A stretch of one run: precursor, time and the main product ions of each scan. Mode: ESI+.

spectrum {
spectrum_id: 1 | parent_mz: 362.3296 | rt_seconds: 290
362.3296  1000
300.2907  444
169.0540  359
214.2426  340
132.0978  320
240.9220  314
257.2762  314
140.9650  294
107.0825  288
256.2639  288
344.2083  288
149.1399  281
296.1977  281
182.0828  274
301.0804  274
103.0611  268
143.9791  268
242.2478  268
268.1514  268
269.0979  261
135.0901  255
111.8902  248
}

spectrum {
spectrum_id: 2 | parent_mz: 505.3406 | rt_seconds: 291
238.1736  1000
325.9563  858
284.1603  786
301.1510  786
351.9315  757
185.1272  743
490.2760  743
415.2622  700
430.2494  700
351.1821  686
110.0678  671
274.1082  657
414.2717  615
319.0930  600
343.2202  600
438.1797  600
309.0819  586
325.1204  586
451.2198  586
361.1864  543
373.2111  543
323.2444  529
}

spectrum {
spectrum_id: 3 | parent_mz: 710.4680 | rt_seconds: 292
437.1889  1000
438.1975  498
229.1520  321
171.0816  191
704.8623  188
580.7258  181
353.1822  177
311.6812  174
439.2834  174
288.9161  171
352.2262  171
483.2570  171
235.0204  167
453.1945  167
480.2761  167
228.1007  164
547.7941  164
554.8064  164
136.0763  160
356.1930  160
670.8375  157
110.0657  154
}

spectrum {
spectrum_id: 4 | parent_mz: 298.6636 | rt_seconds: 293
253.1331  1000
235.1240  978
209.0513  837
185.1055  696
169.0125  630
296.1052  587
297.0880  587
112.0248  576
118.0988  565
142.0814  565
235.2460  533
234.1889  522
297.1468  511
140.1045  500
244.1361  500
257.2582  500
125.0548  489
134.9352  489
114.0947  478
107.0822  467
181.0244  467
191.0693  467
}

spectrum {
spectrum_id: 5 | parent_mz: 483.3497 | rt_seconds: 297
412.2858  1000
337.2535  654
227.1434  427
319.2448  342
338.2610  319
212.1290  315
199.1498  269
183.1118  250
339.1304  223
167.1205  215
229.1621  212
120.0887  208
336.2533  204
100.0295  200
131.0850  200
339.6564  200
390.1864  200
227.1902  196
425.7206  196
454.2365  196
158.0808  192
274.2795  192
}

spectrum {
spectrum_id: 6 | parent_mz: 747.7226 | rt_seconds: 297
437.1934  1000
604.4864  416
540.9097  389
580.2421  362
200.1063  342
285.1768  329
184.0731  302
548.4413  295
104.0525  282
458.9824  282
704.2238  275
665.7487  269
669.1906  269
510.3020  262
337.2566  255
281.8623  248
438.1876  248
464.7599  248
646.6990  248
466.3172  228
283.1155  221
588.7893  221
}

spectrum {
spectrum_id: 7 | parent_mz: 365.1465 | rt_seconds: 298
362.3286  1000
223.0894  656
228.9424  570
198.9883  548
266.9461  548
307.1449  548
257.2778  538
256.2630  527
149.0233  516
242.9445  516
176.9993  484
187.0449  473
240.2249  462
260.9763  462
285.2239  462
193.9799  430
207.9649  430
300.2905  430
362.3026  430
246.9277  419
161.0940  409
237.0580  398
}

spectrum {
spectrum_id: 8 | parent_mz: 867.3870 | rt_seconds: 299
453.1671  1000
455.1811  281
277.1055  276
430.2701  256
701.6829  251
237.1315  246
155.0866  236
768.7850  232
343.2129  227
666.7444  227
363.1997  222
373.2112  222
455.2753  222
753.6275  222
668.1880  217
280.1121  207
454.2140  202
478.2738  202
742.7661  202
514.2894  197
738.8262  197
416.2029  192
}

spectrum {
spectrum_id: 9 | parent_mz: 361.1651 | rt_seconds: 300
300.2871  1000
301.2862  929
256.2607  832
257.2668  628
190.9842  504
132.1038  496
170.9726  460
244.9260  451
344.3292  442
126.0240  434
261.8895  434
184.0225  398
211.9612  398
228.9997  398
239.0984  398
203.0197  389
105.0305  372
224.9138  372
256.2854  372
259.1231  363
196.9909  345
254.8867  327
}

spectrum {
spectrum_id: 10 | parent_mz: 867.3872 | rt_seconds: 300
453.1693  1000
454.1693  302
453.2426  214
783.7154  172
437.1971  165
661.8557  165
188.0716  161
671.2191  161
508.3233  158
217.1424  151
317.6564  151
200.1036  144
577.2670  144
383.2227  137
572.2236  137
768.8351  133
119.0907  130
179.1487  130
325.2139  130
339.2975  130
829.9681  130
370.2097  126
}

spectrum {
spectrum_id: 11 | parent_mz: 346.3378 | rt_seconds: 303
284.2908  1000
191.9444  489
102.0915  435
189.9718  435
194.9868  405
130.9995  397
226.2160  389
241.2526  382
166.9845  374
179.0557  374
132.1048  366
244.1241  351
253.1408  351
133.0343  328
139.1086  313
146.1178  305
274.2798  305
328.3149  305
291.1516  298
240.2360  275
306.9015  267
226.2400  252
}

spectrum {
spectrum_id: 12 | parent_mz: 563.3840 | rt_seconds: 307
258.8769  1000
52.0802  864
104.0667  864
434.8985  864
389.9082  847
475.2115  830
416.8203  813
334.2259  779
207.0802  762
260.1999  745
473.1874  745
209.0735  729
302.1651  729
351.0784  729
117.0211  695
139.0289  695
208.0771  678
394.9856  678
455.2421  678
472.4696  678
342.9335  661
429.7554  661
}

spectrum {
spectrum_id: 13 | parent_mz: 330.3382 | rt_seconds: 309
131.0004  1000
234.9627  496
181.0942  461
177.0083  443
173.0092  435
287.3235  409
330.3395  409
147.0325  391
268.2996  374
107.0453  356
135.0000  356
160.0108  356
199.0559  348
174.0202  330
265.0266  330
201.1063  322
219.0954  313
194.9701  296
186.1216  261
318.0891  244
221.1309  191
186.9989  104
}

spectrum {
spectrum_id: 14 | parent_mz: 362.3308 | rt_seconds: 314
256.2625  1000
301.2927  756
300.2851  737
146.1182  474
255.8780  355
349.1543  342
362.3283  342
258.9373  335
194.9921  329
324.3286  322
114.0905  303
221.9179  303
120.9072  296
132.0155  296
88.0738  283
203.0366  283
242.9228  276
303.1471  276
132.0997  270
212.2484  263
253.9858  263
288.0921  263
}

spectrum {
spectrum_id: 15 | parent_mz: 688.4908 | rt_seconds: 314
274.2740  1000
275.2733  296
437.1984  106
278.1792  67
224.1065  63
531.4532  63
505.4360  62
615.1321  61
273.0067  58
274.2072  58
450.3422  58
595.7921  58
276.2723  56
115.0376  54
560.9547  54
540.8177  53
109.1081  52
231.2560  52
242.1891  52
648.4706  52
437.1652  50
553.7678  50
}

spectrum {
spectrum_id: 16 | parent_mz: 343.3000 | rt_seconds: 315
284.3000  1000
240.2327  598
208.9754  373
101.1164  304
95.0886  279
193.9524  270
108.9817  255
140.9603  250
131.0123  245
150.1080  235
203.9814  230
270.9409  230
129.0984  225
106.0826  221
141.0193  216
202.1368  216
251.1673  216
115.0376  211
161.0210  211
276.9601  211
316.8349  211
138.9303  201
}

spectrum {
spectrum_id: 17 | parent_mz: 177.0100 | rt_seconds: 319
124.0784  1000
125.0171  696
110.0637  641
96.9728  554
132.0064  543
116.9306  533
107.0062  413
156.9619  413
132.0933  174
128.9809  130
}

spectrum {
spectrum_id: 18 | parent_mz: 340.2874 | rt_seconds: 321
340.2833  1000
240.2334  427
237.0430  221
72.1016  195
251.0823  191
109.0647  187
178.9732  180
180.9658  180
252.9762  172
268.9905  172
97.0629  165
189.1750  165
237.9040  165
241.1228  165
322.2554  165
131.0137  157
204.9738  154
227.0961  154
305.2456  154
174.9843  146
191.0228  142
171.2224  139
}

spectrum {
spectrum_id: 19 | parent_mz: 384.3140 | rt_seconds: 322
116.9845  1000
281.1154  875
339.0597  875
205.0990  821
236.0858  803
302.9190  803
176.9996  785
367.3385  785
151.0081  767
274.8695  767
278.1793  732
382.3049  732
274.8465  714
293.0818  714
221.0747  661
379.4023  643
109.0585  625
164.9199  625
198.9887  625
285.9698  607
125.1305  589
342.9407  589
}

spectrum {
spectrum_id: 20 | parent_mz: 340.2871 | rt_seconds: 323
117.0168  1000
265.1693  914
175.9615  857
249.9400  843
187.0235  771
121.1130  714
275.9355  700
199.9914  686
161.0262  672
176.9944  657
189.1122  657
140.9581  629
153.9523  629
157.0144  614
198.9860  614
240.2315  614
231.1262  586
250.9564  586
154.9383  557
268.0262  557
206.9800  543
296.9172  543
}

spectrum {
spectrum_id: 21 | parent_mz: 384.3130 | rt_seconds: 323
384.3115  1000
294.1075  100
134.0131  96
327.1858  94
340.2802  91
273.0858  89
289.0959  89
259.0850  87
295.1826  87
230.9207  83
246.2038  83
228.9668  82
314.8668  80
124.9950  76
290.9007  73
292.9901  73
236.8625  71
204.9340  69
255.1188  69
119.8733  67
185.9021  67
224.7441  64
}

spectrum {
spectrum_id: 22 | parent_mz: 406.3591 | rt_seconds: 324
300.2893  1000
406.3534  593
344.3124  432
301.2933  368
345.3195  194
132.0993  189
212.2322  111
190.1471  94
302.2884  87
109.1041  86
146.1178  83
210.2192  82
332.6824  77
112.0860  76
190.1689  75
272.8785  73
188.0089  72
257.9210  71
175.1078  69
246.9966  69
361.8218  69
369.2691  68
}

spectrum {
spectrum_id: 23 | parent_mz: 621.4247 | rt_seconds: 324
621.4154  1000
526.5687  188
528.5188  176
514.8896  151
157.1263  145
212.1146  145
136.0764  142
526.9857  139
437.8887  131
540.3044  131
223.0509  128
264.1306  119
408.3184  116
437.9761  116
448.1422  116
473.3902  116
149.0040  111
486.8220  111
619.8605  111
438.1978  108
461.8370  108
475.0356  108
}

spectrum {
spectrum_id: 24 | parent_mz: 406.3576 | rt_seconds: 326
300.2871  1000
301.3094  340
256.2630  326
301.2882  273
344.3141  208
132.0977  182
300.3375  182
114.0913  166
190.1391  149
345.3108  142
117.0208  140
57.9072  130
344.3556  130
186.8708  128
97.0686  126
146.1196  126
176.1258  126
67.8963  124
282.9247  112
323.2014  110
246.8402  107
334.2034  107
}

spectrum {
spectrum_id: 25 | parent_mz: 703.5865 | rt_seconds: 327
184.0737  1000
437.1915  795
288.2844  542
289.2894  333
185.0834  275
438.1891  245
337.2786  209
643.8707  205
135.0045  187
149.0865  187
646.3959  187
154.0632  179
104.1033  176
125.0037  176
175.1183  172
536.2768  168
439.2057  165
453.1608  161
109.1041  157
200.1429  154
306.7757  154
445.5067  154
}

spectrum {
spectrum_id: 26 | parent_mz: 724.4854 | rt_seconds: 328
437.1905  1000
438.1949  587
439.1950  144
136.0717  133
578.1414  124
530.1243  115
576.9611  115
574.0085  111
184.0734  108
399.3479  104
135.0092  102
312.3276  102
374.7955  102
559.3120  102
229.1109  99
468.0106  99
542.5574  99
639.7299  99
436.4127  97
164.0069  93
514.7722  93
665.0718  90
}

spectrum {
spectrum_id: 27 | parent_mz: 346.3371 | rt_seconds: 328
284.2923  1000
285.2961  371
346.3366  371
189.9880  271
72.9636  241
146.1249  237
171.0584  233
129.1074  211
132.1001  211
160.9326  203
176.1276  198
328.3158  198
59.9665  190
104.0709  190
304.1139  185
110.0533  181
344.3091  181
185.9073  177
331.0054  177
284.3287  168
187.0315  164
114.0863  159
}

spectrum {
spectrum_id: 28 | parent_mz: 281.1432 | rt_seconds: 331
107.0895  1000
193.0791  646
158.9734  556
145.9493  505
172.9593  485
194.0131  485
176.9728  475
193.0007  465
181.1207  455
251.0220  455
131.0014  444
221.0123  444
263.0134  444
100.9344  434
186.0128  424
192.9593  414
197.9742  414
262.1112  414
149.0087  404
178.9596  404
233.0552  404
171.0609  384
}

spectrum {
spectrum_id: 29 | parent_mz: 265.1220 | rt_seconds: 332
135.0791  1000
166.0861  562
132.0159  453
111.0525  430
211.0096  406
263.1424  406
171.9983  398
119.0829  391
161.0460  391
241.0977  391
158.0722  383
166.9816  383
177.0052  383
205.0417  383
160.0307  352
189.0462  352
140.9223  344
141.0215  328
181.0002  328
187.0502  328
143.0357  320
134.9952  305
}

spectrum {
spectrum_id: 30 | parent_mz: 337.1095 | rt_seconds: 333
115.0347  1000
198.9897  716
129.0778  667
137.0219  559
131.0089  539
224.9284  500
149.0135  490
189.0898  490
210.9546  490
151.0645  451
164.9783  451
147.0780  441
151.0063  441
260.0357  441
185.9450  431
209.0356  431
242.9257  431
138.9699  422
187.1100  422
225.1282  422
216.9517  412
224.9969  402
}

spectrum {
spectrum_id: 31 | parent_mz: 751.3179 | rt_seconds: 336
437.1927  1000
438.1977  336
151.0032  200
629.7205  200
125.1325  169
325.1919  163
339.2714  163
238.1398  159
604.5642  156
340.2867  153
171.0660  149
439.1956  149
438.2606  142
346.6840  136
453.9014  136
479.1837  136
679.8903  136
480.1974  132
208.1540  129
211.1280  129
243.0715  129
509.4261  129
}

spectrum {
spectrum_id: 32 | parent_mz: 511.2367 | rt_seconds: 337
511.2303  1000
369.1658  190
438.2297  158
216.9841  155
425.8805  146
335.7393  142
463.2308  139
505.4848  139
256.0148  136
433.1662  133
320.1596  130
362.1583  130
372.9654  130
171.0661  127
283.0453  127
469.2674  127
277.1055  117
339.3010  117
393.2284  117
240.9250  114
324.8480  111
437.1981  111
}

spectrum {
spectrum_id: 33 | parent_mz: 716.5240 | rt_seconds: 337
302.3045  1000
437.1898  333
303.3040  304
656.4542  290
282.2815  280
639.0359  275
439.2043  261
457.2631  261
245.1344  256
437.2646  246
528.8019  242
270.1459  232
406.1955  213
666.5032  208
268.1625  203
300.2873  203
280.2689  198
304.3114  198
383.1213  198
600.3187  198
204.1062  193
409.2911  188
}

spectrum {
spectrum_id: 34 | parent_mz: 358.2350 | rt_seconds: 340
356.3450  1000
130.9984  525
109.1102  387
172.9619  387
137.0056  350
250.8991  344
342.1989  344
266.0047  325
101.0722  300
112.1006  294
226.2425  281
286.9659  281
299.1064  281
106.0866  275
239.9628  275
203.0252  269
222.0362  262
238.0416  262
98.9782  250
246.9745  244
269.9007  244
338.3314  244
}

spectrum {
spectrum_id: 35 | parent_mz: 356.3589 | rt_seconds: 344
338.3430  1000
185.9642  563
217.9782  527
145.0068  509
138.0247  482
133.0112  454
209.0042  436
130.9962  427
131.0853  409
187.9543  409
261.0759  409
273.0098  409
280.0958  373
134.9907  364
280.2922  354
297.2285  345
174.9998  336
208.9726  336
246.9809  336
335.0724  336
107.0926  318
200.9257  309
}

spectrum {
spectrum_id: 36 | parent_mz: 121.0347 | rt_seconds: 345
116.9284  1000
106.0600  864
}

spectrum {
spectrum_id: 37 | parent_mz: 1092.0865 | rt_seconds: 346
171.0633  1000
531.8333  134
972.8392  134
66.0785  132
950.5239  122
187.0476  113
439.2002  111
171.1025  108
990.5949  101
276.1267  99
337.2786  94
940.1858  94
559.8622  92
943.9827  89
517.8036  85
172.0740  82
358.1773  80
997.4972  75
897.3422  73
173.0745  71
362.2832  66
552.3271  61
}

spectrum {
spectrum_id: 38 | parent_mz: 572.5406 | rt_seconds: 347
526.5062  1000
437.1953  416
526.9996  295
193.2056  203
211.1429  183
439.2002  172
536.9084  169
105.9066  160
298.1346  160
409.1670  155
154.1053  140
438.1841  140
457.8974  140
528.9902  135
457.7230  132
210.1069  129
535.5225  126
409.1951  123
507.2260  123
527.5010  117
553.2769  117
104.1034  115
}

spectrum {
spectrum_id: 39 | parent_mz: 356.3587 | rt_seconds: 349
338.3488  1000
354.3441  545
171.0220  422
182.1282  413
106.0867  405
180.9671  405
208.9814  355
102.0844  347
268.0781  347
310.1354  347
340.3606  347
109.0979  339
154.9951  330
264.0628  314
116.0529  297
265.1010  289
119.0842  281
194.9673  281
325.0921  281
134.9423  273
245.1097  273
337.1912  256
}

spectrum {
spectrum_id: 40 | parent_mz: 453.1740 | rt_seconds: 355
451.2054  1000
453.1711  538
450.3970  292
80.1114  281
117.0661  281
276.1368  281
95.0885  275
195.1006  275
223.8208  275
175.0342  257
239.0062  257
355.1771  246
315.2724  240
356.1858  240
385.2223  240
135.0762  234
130.0536  228
178.0460  228
181.1022  222
233.0555  222
299.1825  222
277.8742  211
}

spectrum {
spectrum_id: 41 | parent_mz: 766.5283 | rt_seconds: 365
451.2105  1000
437.1899  716
438.2026  481
213.9664  332
452.1971  284
209.9858  260
387.4697  255
139.0077  245
556.8229  231
351.1745  226
120.0757  216
261.1436  216
583.2209  216
600.4070  216
352.3135  212
438.2635  212
580.8751  212
646.9526  207
159.8172  202
177.1186  202
351.2422  202
353.3316  202
}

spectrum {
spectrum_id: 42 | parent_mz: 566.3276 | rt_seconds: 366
507.2473  1000
184.0749  661
452.2220  463
388.2960  455
209.0734  438
350.2331  438
379.1042  438
104.1058  430
361.2725  430
151.0157  421
353.0893  421
564.4027  413
159.0565  405
184.1005  405
208.0031  397
146.9948  388
493.3060  388
507.2812  372
146.9791  364
509.2072  364
265.1238  355
522.1343  355
}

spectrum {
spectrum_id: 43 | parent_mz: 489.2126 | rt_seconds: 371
397.1544  1000
228.9719  723
246.9780  424
415.1800  344
184.0691  312
327.8869  299
311.1374  254
363.2716  250
361.1902  245
432.1033  245
151.0790  237
398.1431  237
487.2669  237
322.9013  232
451.1607  232
271.1403  228
187.0585  214
340.8226  214
444.2441  214
109.0937  210
264.2694  205
230.9837  201
}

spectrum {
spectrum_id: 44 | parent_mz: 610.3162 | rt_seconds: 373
483.2503  1000
146.9809  877
484.2445  839
543.3222  542
359.2581  374
542.3138  374
110.1096  368
457.2079  368
450.9117  361
339.2900  355
379.2316  355
437.2025  335
366.1615  329
485.2636  329
475.2338  323
148.0806  310
440.0841  310
589.3638  303
484.5562  297
119.0624  284
461.2345  277
542.4740  277
}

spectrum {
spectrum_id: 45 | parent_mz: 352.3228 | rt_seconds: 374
136.9294  1000
106.0831  550
184.0737  550
264.2709  545
279.0940  469
336.3237  455
192.9538  421
127.0505  306
262.0871  282
210.9750  273
336.3762  273
95.0879  268
149.0087  268
261.0832  263
124.1137  249
200.1259  239
321.2028  234
153.1069  225
153.9792  220
186.0210  220
262.8909  220
131.0010  215
}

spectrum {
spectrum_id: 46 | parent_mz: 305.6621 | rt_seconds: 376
209.0634  1000
211.0647  739
212.2363  681
210.0655  555
181.0674  546
284.9890  521
131.0077  504
207.0799  479
260.0457  462
281.1252  462
210.9636  454
173.0458  437
213.0917  437
303.1680  428
150.0520  420
209.1653  420
191.0584  403
278.1626  403
212.0915  378
206.0397  370
182.9586  361
200.9935  361
}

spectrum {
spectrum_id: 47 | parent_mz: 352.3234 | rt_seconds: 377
184.0729  1000
185.0778  935
130.9993  889
192.9583  741
321.2102  574
217.9519  519
234.9413  519
136.9268  500
177.0894  491
161.1471  472
196.0014  472
210.1558  472
294.1720  444
155.0644  426
295.1481  426
336.3202  426
183.1065  417
264.2693  417
293.2451  417
223.0480  398
252.0977  398
263.0768  398
}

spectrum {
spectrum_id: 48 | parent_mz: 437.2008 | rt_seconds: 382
266.2819  1000
365.2750  249
182.0825  244
265.2300  244
321.2168  240
134.1163  231
220.9353  231
83.0348  227
242.1268  227
303.1152  227
284.0963  218
375.3495  218
402.9595  214
131.0029  210
155.0394  196
210.1842  196
311.0809  196
341.2041  196
281.0147  192
353.2155  192
380.1416  192
303.1883  188
}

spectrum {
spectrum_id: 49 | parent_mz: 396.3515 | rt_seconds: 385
240.0921  1000
296.2896  889
390.8892  889
102.0862  870
241.1562  852
184.0680  833
211.2175  833
330.9433  815
251.1131  796
338.3468  796
149.0280  778
224.9044  741
104.1052  722
208.0048  722
260.9702  722
67.9585  704
311.8775  704
314.0161  704
202.7843  685
182.9743  667
302.2023  667
339.2749  667
}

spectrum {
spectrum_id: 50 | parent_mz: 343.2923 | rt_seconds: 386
184.0755  1000
283.2620  796
251.1292  636
298.3175  534
283.3330  466
157.1661  449
298.6941  441
301.1424  407
121.1040  398
155.0692  390
341.2325  390
171.0531  381
205.9596  381
264.2687  373
279.2678  356
244.0242  347
251.1544  347
341.3735  347
177.0919  339
208.0968  339
266.9591  339
295.8965  331
}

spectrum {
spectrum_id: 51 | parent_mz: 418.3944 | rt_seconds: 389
356.3510  1000
357.3566  377
362.2604  272
264.2657  237
312.3260  230
357.3908  174
132.1033  165
390.2452  125
400.9032  118
147.1167  114
343.0986  112
249.2390  111
269.3001  111
243.7851  105
162.9457  100
239.9568  98
329.7149  98
244.1396  94
255.1279  94
319.7007  92
330.3410  91
253.1499  87
}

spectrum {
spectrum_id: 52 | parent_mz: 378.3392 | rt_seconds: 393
376.3023  1000
371.2331  966
259.7668  880
260.1355  880
131.0714  845
202.1368  845
219.0570  810
192.9540  776
277.1256  776
319.1807  776
212.0249  759
236.0001  759
250.9309  742
337.1729  742
121.0604  724
109.1041  690
249.8360  690
354.2333  690
376.3564  655
179.1115  621
115.0526  603
313.3265  603
}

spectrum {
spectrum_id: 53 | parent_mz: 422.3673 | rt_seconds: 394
240.0155  1000
310.9167  965
235.0663  947
281.0719  947
331.2004  911
321.1496  893
210.9752  875
337.3336  875
112.9930  857
374.2416  839
171.0636  821
239.1354  821
247.0998  821
297.1773  821
321.2530  821
281.1276  804
123.0374  786
120.0822  768
163.0737  768
307.2183  768
139.1507  750
237.9922  750
}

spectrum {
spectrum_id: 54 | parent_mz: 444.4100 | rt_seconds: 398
382.3656  1000
384.3742  358
383.3724  339
146.1167  251
382.4272  186
257.1455  178
167.1026  167
105.0346  158
285.1535  153
261.1788  145
281.1151  139
334.1419  137
339.1473  137
262.1855  131
338.3410  120
126.0552  117
300.9563  117
324.8338  115
352.8761  115
389.1935  115
132.1017  112
344.2821  112
}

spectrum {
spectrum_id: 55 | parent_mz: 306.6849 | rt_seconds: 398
209.0545  1000
305.1371  509
112.9930  500
297.0162  466
171.0141  457
156.9942  448
135.0231  431
179.1460  422
211.9698  414
289.1496  405
208.0797  388
160.1214  379
213.0053  379
280.0826  379
260.1066  371
210.0721  362
228.1339  362
115.0333  354
180.9576  345
54.0559  336
123.0373  336
184.0782  336
}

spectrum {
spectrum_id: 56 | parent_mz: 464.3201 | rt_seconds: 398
362.2614  1000
253.1449  345
362.7557  345
371.7610  334
371.2597  321
292.3033  290
436.2010  245
252.7389  231
243.1058  207
330.2135  200
124.0429  197
248.1448  197
281.1752  197
372.2718  197
253.8972  193
239.1353  190
364.2616  190
380.2657  183
222.0316  179
328.9826  179
267.0047  172
390.2808  172
}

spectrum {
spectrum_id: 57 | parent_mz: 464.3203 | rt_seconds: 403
292.3015  1000
362.7595  600
362.2572  572
240.0298  460
371.2640  442
104.1059  347
264.2766  309
162.9407  277
222.0188  263
310.3127  246
155.0100  242
405.1826  239
293.2988  221
248.1470  211
372.2734  211
371.7828  200
380.7652  197
102.0724  193
145.0500  193
299.0759  193
308.2334  193
171.0659  189
}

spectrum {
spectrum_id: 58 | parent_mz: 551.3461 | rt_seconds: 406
457.2024  1000
458.2058  530
548.3657  522
461.2641  515
184.0752  477
475.2009  463
121.0743  448
226.9699  425
355.7165  410
388.8965  410
477.7693  410
378.3065  403
104.1093  396
464.2797  396
305.1235  388
265.1363  380
277.1154  380
420.8753  380
167.0973  366
188.0926  366
158.9559  358
301.2596  351
}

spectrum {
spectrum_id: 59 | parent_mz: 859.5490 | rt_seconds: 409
320.7576  1000
725.5312  987
741.7530  837
133.1029  743
771.5828  689
547.2405  648
425.3677  608
430.9014  608
487.2605  594
666.4929  594
760.8555  581
525.2415  554
135.0091  540
726.4851  540
596.3013  527
424.3759  513
720.9540  513
825.7225  513
323.8704  500
572.3803  500
508.3589  487
731.6231  487
}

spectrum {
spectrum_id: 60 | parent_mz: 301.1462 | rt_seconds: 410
121.0137  1000
112.0249  616
284.2979  606
132.0932  596
184.0955  535
145.0571  525
174.9630  525
172.9594  505
175.0627  465
135.0300  434
170.9231  434
176.9809  424
137.0044  414
119.0819  404
173.0379  404
261.1691  384
137.1128  374
105.0733  364
132.9539  344
146.9721  333
123.0439  303
196.9769  303
}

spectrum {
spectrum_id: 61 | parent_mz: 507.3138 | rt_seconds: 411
339.2867  1000
371.1572  926
461.2709  793
429.3674  694
505.3282  645
504.3070  637
429.3115  603
443.2470  587
413.2654  571
463.2780  554
412.2734  504
415.2907  471
276.2390  430
303.2060  430
441.2570  421
504.8101  421
490.7870  413
308.2227  405
381.3060  405
352.9021  397
104.1063  389
105.1140  389
}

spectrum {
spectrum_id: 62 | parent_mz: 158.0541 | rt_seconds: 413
112.0277  1000
103.0230  558
114.0160  279
61.9583  250
69.9282  250
94.0230  245
112.9895  226
130.9983  221
106.9896  216
139.1012  192
149.0111  173
132.0108  149
122.9468  144
131.8692  72
}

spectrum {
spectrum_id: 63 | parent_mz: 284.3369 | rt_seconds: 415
199.0531  1000
130.9963  868
237.1286  809
172.9542  765
171.0766  691
131.9699  676
171.0558  544
141.0287  529
191.9417  529
146.9505  456
216.9960  412
148.9724  309
145.9470  265
264.2761  265
}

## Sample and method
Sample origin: Homo sapiens
MS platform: maXis
Preparation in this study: UPLC separation with high-resolution qTOF MS on a Bruker maXis.
Study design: Sputum samples from cystic fibrosis patients were analysed by UPLC-MS on a maXis instrument. Each sample comes from a different patient and no treatment comparison is defined.
Clinical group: cystic fibrosis
Method: UPLC, Bruker maXis
Material: sputum
Dataset: UPLC May 2014 CF Sputum
Keywords: Cystic Fibrosis
MassIVE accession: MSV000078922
